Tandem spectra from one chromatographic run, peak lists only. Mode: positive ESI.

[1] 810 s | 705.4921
133.085,0.01 / 269.249,0.01 / 495.275,0.01 / 553.319,0.02 / 611.363,0.01 / 669.400,0.01 / 705.493,1.00

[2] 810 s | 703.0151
117.091,0.88 / 175.129,0.56 / 233.171,0.53 / 313.308,1.00 / 495.275,0.60 / 553.318,0.66

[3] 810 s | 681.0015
117.093,0.56 / 133.089,0.43 / 175.132,0.41 / 197.226,0.77 / 233.176,0.46 / 313.310,1.00 / 429.283,0.69 / 451.256,0.47 / 495.261,0.49 / 551.332,0.41 / 607.401,0.52 / 625.379,0.57 / 678.565,0.58

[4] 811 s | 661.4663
197.226,0.02 / 255.267,0.02 / 269.245,0.02 / 313.307,0.03 / 495.251,0.02 / 661.467,1.00

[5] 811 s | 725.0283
117.092,0.50 / 197.227,0.48 / 313.311,0.42 / 655.392,0.43 / 685.438,1.00 / 713.427,0.73 / 722.588,0.44

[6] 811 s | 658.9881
197.224,0.47 / 255.270,0.49 / 313.307,1.00 / 373.259,0.52 / 639.379,0.44

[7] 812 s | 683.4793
197.226,0.01 / 313.311,0.01 / 393.207,0.02 / 625.377,0.01 / 683.480,1.00

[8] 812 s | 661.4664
255.267,0.02 / 313.312,0.02 / 314.311,0.01 / 407.218,0.01 / 551.320,0.01 / 639.392,0.01 / 661.467,1.00

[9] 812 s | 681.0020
117.090,1.00 / 197.226,0.69 / 255.271,0.91 / 313.310,0.91 / 393.218,0.77 / 551.326,0.62 / 625.369,0.70 / 677.562,0.63 / 678.571,0.70

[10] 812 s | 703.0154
117.090,1.00 / 133.087,0.90 / 437.238,0.94

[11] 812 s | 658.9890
133.086,0.59 / 197.228,1.00 / 255.266,0.49 / 313.313,0.96 / 487.320,0.46 / 639.393,0.45

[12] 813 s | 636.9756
117.092,1.00 / 133.087,0.77 / 197.226,0.68 / 283.177,0.91 / 311.292,0.81 / 313.309,0.97

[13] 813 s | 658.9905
133.087,1.00 / 197.227,0.85 / 313.316,0.58 / 314.308,0.53 / 349.183,0.91 / 407.223,0.57 / 523.313,0.55 / 639.381,0.74

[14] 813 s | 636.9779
117.093,0.79 / 197.222,0.51 / 255.269,0.59 / 283.262,0.85 / 311.297,0.69 / 313.312,1.00

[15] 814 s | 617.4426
281.248,0.04 / 617.441,1.00

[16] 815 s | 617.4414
281.247,0.02 / 429.284,0.02 / 615.089,0.02 / 617.440,1.00

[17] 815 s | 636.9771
117.092,1.00 / 197.227,0.45 / 233.179,0.41 / 255.267,0.78 / 283.262,0.90 / 313.311,0.48

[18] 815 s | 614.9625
319.173,0.85 / 551.344,0.92 / 609.391,1.00

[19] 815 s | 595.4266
595.427,1.00 / 595.729,0.07

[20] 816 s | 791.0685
715.410,1.00

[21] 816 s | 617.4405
609.391,0.02 / 617.440,1.00

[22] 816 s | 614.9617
133.081,0.98 / 255.266,1.00 / 313.310,0.98 / 609.376,0.95

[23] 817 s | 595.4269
313.312,0.03 / 595.427,1.00

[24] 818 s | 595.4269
595.428,1.00

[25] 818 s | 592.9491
313.313,1.00 / 565.364,0.87

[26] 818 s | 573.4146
573.414,1.00 / 573.914,0.71

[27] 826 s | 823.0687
197.225,0.05 / 823.070,1.00

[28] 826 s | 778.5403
197.226,0.05 / 778.541,1.00

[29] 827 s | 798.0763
313.309,1.00 / 798.076,0.86

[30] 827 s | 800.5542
800.553,0.85 / 801.053,1.00

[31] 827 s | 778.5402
197.226,0.03 / 778.540,1.00

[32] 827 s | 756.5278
754.624,0.04 / 756.526,1.00

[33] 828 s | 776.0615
117.091,0.89 / 197.228,0.77 / 313.310,1.00

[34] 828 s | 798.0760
197.225,1.00

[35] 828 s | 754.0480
197.227,1.00 / 255.264,0.91

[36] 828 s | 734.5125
734.515,1.00

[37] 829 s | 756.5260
197.228,0.04 / 255.271,0.04 / 756.527,1.00

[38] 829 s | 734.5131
197.228,0.04 / 734.513,1.00

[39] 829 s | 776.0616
117.091,0.80 / 133.086,0.96 / 313.309,1.00

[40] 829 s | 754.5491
197.227,1.00

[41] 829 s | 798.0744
133.085,1.00 / 255.269,0.96

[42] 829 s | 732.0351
197.227,0.83 / 255.268,1.00 / 313.310,0.86 / 727.441,0.85

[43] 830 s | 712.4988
711.561,0.06 / 712.499,1.00 / 712.907,0.05

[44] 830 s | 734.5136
197.226,0.02 / 309.278,0.02 / 313.311,0.03 / 734.512,1.00

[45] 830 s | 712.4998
711.569,0.03 / 712.500,1.00

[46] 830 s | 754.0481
117.091,0.49 / 127.149,0.53 / 197.227,0.96 / 255.266,1.00 / 313.310,0.91

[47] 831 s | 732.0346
197.225,0.65 / 255.266,1.00 / 313.310,0.74 / 495.273,0.42 / 727.447,0.40

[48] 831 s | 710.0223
255.272,1.00 / 509.297,0.98

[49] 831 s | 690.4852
688.782,0.04 / 690.486,1.00

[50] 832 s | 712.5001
197.224,0.02 / 255.270,0.02 / 709.600,0.03 / 712.500,1.00

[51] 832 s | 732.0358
117.089,1.00 / 197.227,0.70 / 233.176,0.79 / 255.267,0.83 / 313.309,0.83 / 437.233,0.84 / 669.399,0.59

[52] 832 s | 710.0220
255.266,1.00 / 313.307,0.93 / 371.229,0.71

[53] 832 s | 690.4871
255.267,0.02 / 313.309,0.02 / 690.487,1.00

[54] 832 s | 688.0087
133.087,0.85 / 255.265,1.00 / 313.307,0.71

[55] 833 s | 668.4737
313.311,0.03 / 668.473,1.00

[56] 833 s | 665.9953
665.568,1.00

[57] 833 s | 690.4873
117.089,0.02 / 141.164,0.02 / 255.269,0.02 / 313.310,0.02 / 690.488,1.00

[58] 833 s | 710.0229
197.226,0.49 / 255.266,0.58 / 313.307,1.00 / 393.208,0.43 / 451.247,0.46 / 683.421,0.35

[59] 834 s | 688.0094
197.227,0.61 / 313.308,1.00 / 465.265,0.64

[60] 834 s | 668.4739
667.542,0.03 / 668.474,1.00

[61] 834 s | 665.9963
197.229,0.88 / 255.267,1.00

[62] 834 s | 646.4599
644.088,0.07 / 644.425,0.06 / 644.757,0.05 / 646.462,1.00

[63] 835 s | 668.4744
313.308,0.02 / 668.476,1.00

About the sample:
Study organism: Homo sapiens
MS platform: maXis
Run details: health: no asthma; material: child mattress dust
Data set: Mattress Dust
Keywords: asthma
